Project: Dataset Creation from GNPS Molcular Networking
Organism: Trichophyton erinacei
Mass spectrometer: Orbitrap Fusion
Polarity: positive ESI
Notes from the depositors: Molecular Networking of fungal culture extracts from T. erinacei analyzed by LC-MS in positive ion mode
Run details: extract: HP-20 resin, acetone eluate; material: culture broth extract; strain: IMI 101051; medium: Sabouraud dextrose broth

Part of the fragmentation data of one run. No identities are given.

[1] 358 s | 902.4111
m/z 383.2460  217, 520.0511  111, 545.3181  81, 588.2881  93, 616.2560  88, 664.1290  91, 683.2881  102, 703.1840  84, 720.6560  84, 729.2500  135, 731.2330  84, 742.1570  78, 758.3280  131, 773.4380  105, 776.8060  82, 786.3041  1000, 787.3470  345, 788.3290  126, 821.2350  195, 830.1151  218, 835.4380  118, 837.3011  302, 839.2441  153, 847.3710  83, 848.2180  108, 849.5060  101, 854.1401  113, 865.3881  283, 866.2010  190, 874.1600  99, 875.6021  98, 883.3931  997, 884.3381  637, 885.2460  270, 892.1600  101, 893.7451  155.

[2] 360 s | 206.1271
m/z 164.1050  922, 165.0620  360, 167.9520  875, 178.9510  558, 182.0350  1000.

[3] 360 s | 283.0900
m/z 211.1101  220, 223.1391  106, 235.1341  151, 236.1021  49, 237.1410  30, 239.1110  1000, 240.0490  161, 247.1111  196, 248.1111  31, 265.1180  218, 266.0840  40.

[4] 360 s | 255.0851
m/z 85.1221  112, 97.9680  75, 108.1300  104, 129.9690  50, 135.9610  78, 145.0311  217, 150.9951  124, 156.0131  94, 156.9650  70, 162.0141  58, 169.1351  175, 170.0441  57, 171.0071  278, 173.1450  235, 181.0940  152, 182.1551  63, 184.0271  81, 187.0751  247, 196.0720  77, 199.0581  213, 200.0860  113, 208.1130  93, 209.1660  384, 210.1340  239, 211.1591  68, 212.0661  308, 213.0500  57, 214.2121  79, 219.1370  69, 225.0741  331, 226.0241  229, 227.0610  448, 228.0991  170, 236.1851  79, 237.1131  1000, 238.0651  301.

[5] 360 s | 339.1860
m/z 143.0731  91, 171.0501  229, 240.1301  542, 294.2001  454, 311.1451  1000, 311.9631  41, 321.1840  117.

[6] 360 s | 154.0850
m/z 70.0701  1000, 85.0750  36, 110.9771  66, 124.1581  32, 126.0861  119, 127.0900  244, 134.9931  46, 136.0411  81, 150.0960  119.

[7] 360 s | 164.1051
m/z 54.9280  49, 108.1120  797, 109.1260  59, 118.0590  47, 119.0310  161, 120.9970  198, 122.1210  379, 122.9971  212, 128.9160  98, 133.0811  95, 134.0790  197, 135.0560  345, 136.0661  1000, 137.1020  92, 144.0510  47, 145.1421  378, 146.1571  899, 146.9650  523, 148.8860  115, 151.0340  141, 155.1450  41.

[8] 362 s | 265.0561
m/z 167.0021  113, 169.1691  53, 193.0540  78, 195.1010  152, 206.0651  463, 207.0311  65, 208.2371  31, 209.1221  45, 211.0880  159, 218.1401  60, 219.1091  409, 220.2080  62, 221.2041  200, 222.1531  346, 223.0590  449, 224.0691  56, 235.1281  400, 236.0581  310, 237.1071  1000, 238.0911  181, 246.0790  34, 247.0371  356, 248.0421  88.

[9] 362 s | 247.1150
m/z 206.1221  110, 218.0120  34, 219.0901  1000, 220.0481  217, 220.9251  32.

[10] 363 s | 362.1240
m/z 220.1581  43, 230.1381  41, 232.0890  62, 236.1371  247, 242.0131  66, 248.1001  137, 260.1090  105, 261.0440  69, 262.1400  206, 268.0461  749, 269.0161  58, 272.1001  40, 273.1091  41, 274.0821  103, 276.0410  93, 278.1261  39, 284.0611  73, 285.1421  81, 288.0621  79, 291.0581  172, 292.1320  435, 293.1501  69, 302.0861  500, 303.0870  63, 316.0760  104, 319.0550  50, 320.1181  1000, 321.1290  115, 326.1070  73, 332.1060  47, 333.2281  67, 334.1280  131, 335.0370  46, 343.2060  81, 344.0981  666, 345.0021  141.

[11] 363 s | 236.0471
m/z 68.0200  34, 109.0930  70, 111.0480  74, 120.0131  470, 122.9350  70, 147.9330  119, 151.0100  31, 162.0831  89, 166.9761  121, 176.0901  1000, 177.0150  89, 179.0030  49, 190.1540  69, 190.9920  41, 191.9260  54, 207.0891  57, 208.1470  101, 217.1110  86, 218.1261  222.

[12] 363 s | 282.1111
m/z 115.0550  34, 123.1020  44, 156.0411  120, 182.1980  1000, 183.1360  122, 185.9711  35, 187.8480  45, 207.9410  52, 210.1131  64, 222.1410  105, 234.9941  98, 236.1550  41, 240.0370  40, 264.0330  94, 265.1130  121.

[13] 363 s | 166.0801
m/z 55.9721  203, 56.9721  373, 85.0091  1000, 95.0471  149, 109.9741  40, 124.0541  71, 138.0621  43.

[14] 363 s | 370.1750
m/z 149.0841  31, 177.1650  225, 178.0861  37, 205.0820  1000, 206.0511  199, 261.1181  55, 306.1821  63, 324.1731  204, 325.1100  96, 341.2110  58, 342.2111  38, 352.0991  132, 353.2010  82.

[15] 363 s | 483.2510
m/z 242.0630  96, 279.1430  102, 311.0001  83, 313.0601  106, 325.1510  127, 354.1060  86, 356.2711  102, 365.3501  85, 366.2511  98, 367.9710  87, 369.1021  200, 370.0800  120, 371.0530  80, 395.1140  79, 397.0460  99, 416.1271  148, 417.1280  112, 419.0290  90, 423.2271  117, 426.2480  104, 428.0891  173, 436.2151  222, 437.1920  133, 438.1601  204, 439.4531  147, 440.3031  85, 446.2220  186, 448.1190  132, 454.1720  113, 455.1840  240, 456.1300  200, 459.6510  123, 464.1960  653, 465.1771  1000, 466.1920  387, 473.5791  339.

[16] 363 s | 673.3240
m/z 242.0640  265, 243.0700  58, 318.1200  63, 344.0480  55, 356.1641  1000, 431.1230  47, 488.1480  35, 503.3491  137, 559.1600  666, 560.4271  31, 656.0800  47.

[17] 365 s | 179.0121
m/z 135.0680  368, 150.9060  582, 151.9551  726, 162.2150  1000.

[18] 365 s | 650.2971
m/z 268.0050  34, 286.2110  164, 287.1641  39, 325.1560  87, 337.0221  36, 383.1461  605, 384.1440  94, 422.0891  44, 440.1451  1000, 441.1421  245, 478.6670  34, 535.1801  236, 536.4051  37, 553.2060  77, 563.1860  375, 564.1480  136, 632.3231  197, 633.2991  100.

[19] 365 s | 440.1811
m/z 155.1010  34, 171.0710  73, 268.0660  138, 286.1320  1000, 287.0781  80, 325.1391  597, 326.2070  115, 383.2200  85, 384.2331  43, 422.1971  262, 423.1031  44.

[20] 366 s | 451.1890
m/z 205.1130  64, 304.1360  243, 305.1641  37, 324.1131  133, 325.1320  32, 332.1400  258, 352.0571  440, 353.0280  70, 380.0701  48, 387.1420  76, 422.0900  48, 423.1651  1000, 424.1390  155, 433.1851  74, 434.1030  109.

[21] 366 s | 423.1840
m/z 165.9721  117, 205.0271  157, 222.0540  158, 257.0391  230, 280.7290  49, 285.1691  42, 304.0921  160, 305.1131  32, 324.1200  294, 349.1541  1000, 350.0531  159, 350.6540  52, 352.0921  757, 353.0331  31, 359.2250  536, 360.2430  57, 389.0960  35, 403.9881  65, 406.1711  209, 407.3101  99.

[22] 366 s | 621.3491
m/z 232.2731  89, 237.1240  64, 262.1461  59, 335.1211  71, 421.2840  65, 435.1310  68, 456.8871  94, 466.1521  70, 479.1001  115, 483.1350  62, 494.3961  84, 500.9940  59, 505.3461  155, 507.4061  120, 542.8470  89, 548.8500  103, 555.2031  162, 558.3411  161, 576.2061  66, 578.3701  88, 584.2800  161, 585.2250  104, 586.0400  60, 589.0190  201, 591.5090  59, 592.2620  229, 593.2141  91, 594.5021  160, 597.0101  118, 602.2850  636, 603.2480  1000, 604.1190  376, 605.2671  86, 611.4070  195, 612.4670  302, 613.5740  90.

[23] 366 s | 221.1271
m/z 84.9211  73, 109.0941  46, 110.0950  166, 121.0840  45, 122.9511  35, 137.0240  120, 150.0861  33, 151.0450  93, 154.0661  51, 176.0650  89, 178.1721  322, 179.0910  38, 180.9380  57, 191.1300  86, 192.1380  42, 193.2101  451, 194.1531  97, 203.1721  454, 204.1291  244, 206.1590  1000, 207.0991  186, 214.2131  32, 216.0501  75, 217.0590  55, 218.0890  197, 219.0551  199.

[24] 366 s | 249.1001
m/z 204.1571  33, 206.1441  68, 207.0301  37, 208.1561  37, 219.1441  220, 220.1140  143, 221.1261  1000, 222.0701  225, 230.0850  71, 231.1581  53, 232.1171  31.

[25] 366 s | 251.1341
m/z 93.0640  35, 137.0471  41, 168.0740  43, 175.9330  36, 181.1170  68, 182.0600  165, 190.1650  48, 192.9671  43, 195.1761  191, 197.1190  35, 204.0551  127, 205.1601  142, 206.2441  80, 207.2081  238, 208.2081  628, 209.0621  43, 213.7821  54, 219.2001  103, 219.9771  244, 221.0071  394, 222.1631  1000, 223.1220  835, 231.9950  340, 233.1561  681, 234.0790  43.

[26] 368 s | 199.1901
m/z 68.0291  63, 80.0591  45, 86.1081  383, 137.1701  68, 143.0770  393, 153.1261  977, 154.1341  1000, 155.1201  91, 171.0881  499, 172.0391  67, 181.1041  552, 182.0910  36.

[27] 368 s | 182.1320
m/z 70.0741  46, 80.9681  43, 84.0341  66, 86.0161  72, 88.0421  42, 136.1481  469, 137.1201  73, 140.0080  57, 153.1521  103, 154.0931  1000, 155.0460  86, 164.0651  299, 165.0321  47.

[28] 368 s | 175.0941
m/z 130.1121  740, 132.0270  46, 157.0881  225, 158.0451  1000, 159.0000  31.

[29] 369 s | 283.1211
m/z 167.0971  33, 195.0691  34, 211.0861  216, 212.0860  31, 223.0781  108, 235.1361  157, 236.1101  51, 239.0920  1000, 240.0470  203, 247.1001  213, 248.0730  38, 265.1090  228, 266.0681  51.

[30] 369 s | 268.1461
m/z 197.1221  36, 208.2331  33, 209.2150  101, 211.1001  1000, 212.0351  63, 221.1391  49, 223.1191  60, 239.1931  45, 240.1151  96, 241.1701  31, 249.0791  30, 251.1000  187.
